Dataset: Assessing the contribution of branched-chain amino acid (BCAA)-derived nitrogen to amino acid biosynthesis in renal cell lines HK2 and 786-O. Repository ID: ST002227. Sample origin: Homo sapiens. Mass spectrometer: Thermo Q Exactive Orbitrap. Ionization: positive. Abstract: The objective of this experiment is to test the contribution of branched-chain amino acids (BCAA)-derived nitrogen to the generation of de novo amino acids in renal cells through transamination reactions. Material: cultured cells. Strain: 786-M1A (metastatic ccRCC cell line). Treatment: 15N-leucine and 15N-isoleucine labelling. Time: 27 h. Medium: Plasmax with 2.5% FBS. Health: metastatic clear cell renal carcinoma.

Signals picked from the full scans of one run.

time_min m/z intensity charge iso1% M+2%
4.39 118.094 3.3e5 - - -
4.39 221.138 1.5e5 - - -
4.39 105.953 1.3e5 - - -
4.39 118.106 1.1e5 - - -
4.41 204.094 3.1e5 - - -
4.41 223.096 1.6e5 - - -
4.41 88.050 1.0e5 - - -
4.43 140.068 2.6e5 - - -
4.43 176.139 1.6e5 - - -
4.43 128.070 1.3e5 - - -
4.43 136.105 1.1e5 - - -
4.43 129.138 1.0e5 - - -
4.43 134.081 9.4e4 - - -
4.46 98.984 6.3e5 - - -
4.46 127.072 4.1e5 - - -
4.46 406.221 8.6e4 - - -
4.48 235.164 2.4e5 - - -
4.48 614.482 1.3e5 - - -
4.48 133.086 1.2e5 - - -
4.48 462.097 1.1e5 - - -
4.50 150.058 1.0e6 - - -
4.50 118.074 8.2e5 - - -
4.50 118.071 6.1e5 - - -
4.50 118.051 5.6e5 - - -
4.50 118.093 3.8e5 - - -
4.50 118.068 2.1e5 - - -
4.50 133.114 1.5e5 - - -
4.50 132.117 1.2e5 - - -
4.52 418.315 1.4e5 - - -
4.52 406.202 1.0e5 - - -
4.52 288.191 8.6e4 - - -
4.54 118.120 4.4e5 - - -
4.54 291.069 2.7e5 - - -
4.54 133.093 2.5e5 - - -
4.54 118.101 2.1e5 - - -
4.54 119.092 1.9e5 - - -
4.54 392.287 1.7e5 - - -
4.54 251.175 1.7e5 - - -
4.56 118.076 3.7e5 - - -
4.56 139.050 2.2e5 - - -
4.56 458.101 1.8e5 - - -
4.56 212.105 1.5e5 - - -
4.58 123.055 8.2e5 1 12 -
4.58 370.233 2.7e5 - - -
4.58 371.229 2.6e5 - - -
4.58 216.058 1.9e5 - - -
4.58 80.049 1.0e5 - - -
4.58 155.106 9.9e4 - - -
4.58 328.331 9.8e4 - - -
4.58 282.029 8.4e4 - - -
4.60 460.099 2.1e5 - - -
4.60 272.125 2.0e5 - - -
4.60 137.045 1.6e5 - - -
4.60 115.075 1.1e5 - - -
4.63 136.075 9.7e5 - - -
4.63 136.021 6.0e5 1 11 -
4.63 98.984 6.0e5 - - -
4.65 123.055 9.3e5 1 11 -
4.65 344.034 2.3e5 - - -
4.65 257.074 1.3e5 - - -
4.65 112.120 1.1e5 - - -
4.65 174.112 8.3e4 - - -
4.67 174.992 2.1e5 - - -
4.67 212.084 1.9e5 - - -
4.67 118.069 9.2e4 - - -
4.67 304.175 8.1e4 - - -
4.69 88.075 5.5e5 - - -
4.69 157.060 1.9e5 - - -
4.69 155.046 1.5e5 - - -
4.69 175.071 1.2e5 - - -
4.71 139.050 2.0e5 - - -
4.71 164.091 1.6e5 - - -
4.73 104.053 4.8e5 - - -
4.73 234.014 1.1e5 - - -
4.73 350.986 9.3e4 - - -
4.73 483.407 9.1e4 - - -
4.73 131.106 8.7e4 - - -
4.75 156.174 8.8e5 1 11 -
4.75 274.910 1.2e5 - - -
4.75 527.433 1.1e5 - - -
4.75 111.055 1.0e5 - - -
4.80 134.035 1.6e5 - - -
4.80 250.987 1.1e5 - - -
4.80 250.118 8.4e4 - - -
4.82 139.050 2.2e5 - - -
4.82 102.055 1.4e5 - - -
4.82 135.027 1.4e5 - - -
4.82 413.265 1.3e5 - - -
4.82 403.130 1.2e5 - - -
4.82 277.198 1.2e5 - - -
4.84 123.055 7.5e5 - - -
4.84 88.075 5.7e5 - - -
4.84 213.123 5.0e5 - - -
4.84 194.048 2.0e5 - - -
4.84 212.105 1.2e5 - - -
4.84 155.053 9.6e4 - - -
4.86 98.984 5.1e5 - - -
4.86 148.042 9.4e4 - - -
4.90 205.084 1.5e5 - - -
4.90 245.082 9.0e4 - - -
